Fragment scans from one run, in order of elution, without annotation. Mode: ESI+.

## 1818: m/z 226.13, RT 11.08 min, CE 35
162.95:13 208.82:100

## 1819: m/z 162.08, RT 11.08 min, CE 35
102.11:6 116.03:100 120.03:5 143.97:13

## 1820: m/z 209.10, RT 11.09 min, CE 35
145.18:9 162.90:100 164.00:5 168.08:5 188.63:29 191.10:16 193.06:9 197.38:16

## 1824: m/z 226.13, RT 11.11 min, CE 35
163.02:13 208.84:100

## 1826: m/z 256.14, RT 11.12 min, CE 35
238.94:100

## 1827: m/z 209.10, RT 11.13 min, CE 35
145.02:11 162.93:100 164.16:5 167.98:5 188.66:30 191.16:20 193.12:9 197.35:11

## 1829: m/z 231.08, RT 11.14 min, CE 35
142.14:22 143.17:21 155.22:14 166.13:17 168.06:25 174.09:48 184.07:36 185.07:43 186.17:41 187.08:27 188.99:19 189.98:29 191.11:15 202.12:72 203.05:18 204.05:19 207.23:27 209.43:25 212.17:32 213.12:100 214.15:60 215.02:15

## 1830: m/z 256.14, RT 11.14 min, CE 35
155.09:6 238.93:100

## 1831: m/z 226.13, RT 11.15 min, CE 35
163.00:12 208.86:100

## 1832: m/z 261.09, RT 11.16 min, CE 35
98.94:4 122.12:19 140.08:33 171.09:5 172.11:4 185.12:11 197.22:8 215.28:12 219.21:8 220.20:8 224.95:5 233.11:6 243.12:100 244.15:7 245.34:7 246.34:4

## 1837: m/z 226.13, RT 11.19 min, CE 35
162.96:16 208.42:25 209.02:100

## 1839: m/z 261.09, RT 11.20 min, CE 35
122.12:16 140.04:27 185.06:10 197.09:7 198.13:6 215.17:10 216.36:6 219.94:11 243.17:100 244.32:7 246.23:5

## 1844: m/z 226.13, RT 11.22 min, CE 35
162.99:15 208.33:17 208.98:100

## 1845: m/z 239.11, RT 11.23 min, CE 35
127.07:8 145.06:28 155.15:5 162.97:100 196.16:5 202.93:13 210.21:10 211.16:6 221.20:8

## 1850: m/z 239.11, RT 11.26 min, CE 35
85.02:5 127.00:11 144.96:34 163.02:100 185.22:4 196.13:5 202.94:14 209.38:4 210.29:13 221.13:15 223.19:5

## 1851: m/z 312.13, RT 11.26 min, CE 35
133.15:44 145.04:9 150.16:9 163.04:25 258.86:16 294.90:100

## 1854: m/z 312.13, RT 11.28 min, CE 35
127.09:4 133.00:47 145.07:11 150.14:9 162.99:28 258.52:6 259.12:12 294.28:14 294.90:100

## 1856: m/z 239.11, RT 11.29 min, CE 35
85.05:5 126.98:8 144.96:26 162.98:100 185.08:6 195.21:5 196.14:5 197.29:6 203.00:12 209.10:4 210.16:14 211.20:6 221.07:12 223.22:7

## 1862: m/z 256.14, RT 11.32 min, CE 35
97.04:11 99.05:9 114.02:24 155.12:100 238.97:71

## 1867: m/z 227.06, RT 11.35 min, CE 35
142.05:100 169.14:5 183.24:5 209.19:36 209.97:19

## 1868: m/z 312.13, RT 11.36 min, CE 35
127.06:5 133.14:46 145.05:10 150.15:8 162.95:28 258.90:16 294.34:26 294.96:100

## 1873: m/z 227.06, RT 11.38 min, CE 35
142.03:100 183.00:6 208.31:5 209.17:39 210.09:24

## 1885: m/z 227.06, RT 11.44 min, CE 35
84.05:4 142.03:100 169.18:7 182.92:8 191.21:4 208.34:10 209.22:42 210.04:19

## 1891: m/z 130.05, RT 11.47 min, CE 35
83.98:100

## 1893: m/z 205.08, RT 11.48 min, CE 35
73.96:29 75.05:20 102.09:14 103.01:18 117.89:5 120.07:18 121.06:24 144.09:20 145.19:90 158.96:7 160.05:55 162.08:6 165.11:10 170.11:6 183.10:5 188.04:30 189.12:100

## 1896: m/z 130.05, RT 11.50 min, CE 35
83.96:100

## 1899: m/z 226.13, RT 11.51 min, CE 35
162.94:12 208.85:100

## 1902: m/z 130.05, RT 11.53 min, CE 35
83.98:100

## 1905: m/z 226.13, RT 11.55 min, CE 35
163.06:13 208.35:17 208.96:100

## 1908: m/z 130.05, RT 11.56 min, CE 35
83.96:100

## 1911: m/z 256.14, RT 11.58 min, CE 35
155.10:7 238.98:100

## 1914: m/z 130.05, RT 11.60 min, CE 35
83.97:100

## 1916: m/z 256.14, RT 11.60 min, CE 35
155.11:6 238.94:100

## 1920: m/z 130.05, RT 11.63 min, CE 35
84.04:100

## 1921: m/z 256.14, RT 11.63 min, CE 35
238.95:100

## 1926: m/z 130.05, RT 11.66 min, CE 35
83.98:100

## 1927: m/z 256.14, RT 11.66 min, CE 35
238.40:16 239.13:100

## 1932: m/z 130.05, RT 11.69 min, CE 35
83.96:100

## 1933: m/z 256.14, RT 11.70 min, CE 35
211.17:5 215.00:4 238.97:100

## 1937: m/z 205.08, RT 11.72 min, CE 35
73.94:44 102.08:24 118.06:4 120.06:30 144.07:93 145.08:8 149.10:6 159.04:45 160.03:7 161.12:6 163.04:12 165.11:4 186.08:9 187.08:27 188.07:100 189.33:14

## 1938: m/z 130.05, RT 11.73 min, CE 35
83.95:100

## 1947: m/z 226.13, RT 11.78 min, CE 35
163.05:12 208.83:100

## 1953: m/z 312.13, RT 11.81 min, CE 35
133.04:9 163.04:6 259.08:5 294.91:100

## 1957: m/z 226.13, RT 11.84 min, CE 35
163.00:15 208.33:14 208.99:100

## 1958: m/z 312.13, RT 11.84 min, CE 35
133.02:8 163.01:7 283.94:4 294.40:28 295.10:100

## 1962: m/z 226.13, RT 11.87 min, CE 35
163.06:15 208.34:19 208.97:100

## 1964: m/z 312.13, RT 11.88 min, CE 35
133.04:10 162.90:7 259.08:6 294.34:24 294.97:100

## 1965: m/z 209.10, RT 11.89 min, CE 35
144.99:12 151.11:5 162.96:100 181.14:5 188.66:5 191.15:30 192.07:4 193.09:21

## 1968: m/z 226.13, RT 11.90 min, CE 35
163.02:13 208.92:100

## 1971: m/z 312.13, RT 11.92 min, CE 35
133.08:9 163.01:7 258.97:6 294.38:17 295.08:100

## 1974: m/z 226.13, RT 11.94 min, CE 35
163.08:13 208.84:100

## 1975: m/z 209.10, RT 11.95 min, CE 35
145.09:11 163.00:100 191.06:14 193.06:11

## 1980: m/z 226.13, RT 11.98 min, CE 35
163.00:13 208.90:100

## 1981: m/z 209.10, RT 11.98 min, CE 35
145.00:11 162.92:100 191.08:11 193.12:6

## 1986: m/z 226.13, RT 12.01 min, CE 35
163.07:13 208.87:100

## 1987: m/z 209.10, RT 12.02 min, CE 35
144.93:11 162.89:100 191.08:9 193.14:4

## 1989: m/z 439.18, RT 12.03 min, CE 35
231.20:100 393.02:7 421.14:4

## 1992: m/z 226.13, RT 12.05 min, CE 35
162.97:13 208.82:100

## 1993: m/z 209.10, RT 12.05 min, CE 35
145.02:11 162.97:100 191.11:5

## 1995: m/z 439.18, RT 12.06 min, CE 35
231.13:100

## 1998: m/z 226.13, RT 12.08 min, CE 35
163.06:13 208.88:100

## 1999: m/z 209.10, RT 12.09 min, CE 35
145.08:12 162.97:100 191.13:6

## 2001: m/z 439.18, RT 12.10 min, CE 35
231.15:100

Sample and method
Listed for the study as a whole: Medicago truncatula, blank sample
Acquired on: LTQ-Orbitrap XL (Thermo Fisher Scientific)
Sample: organism: Medicago truncatula; tissue: shoot; cultivar: Jemalong A17
Title: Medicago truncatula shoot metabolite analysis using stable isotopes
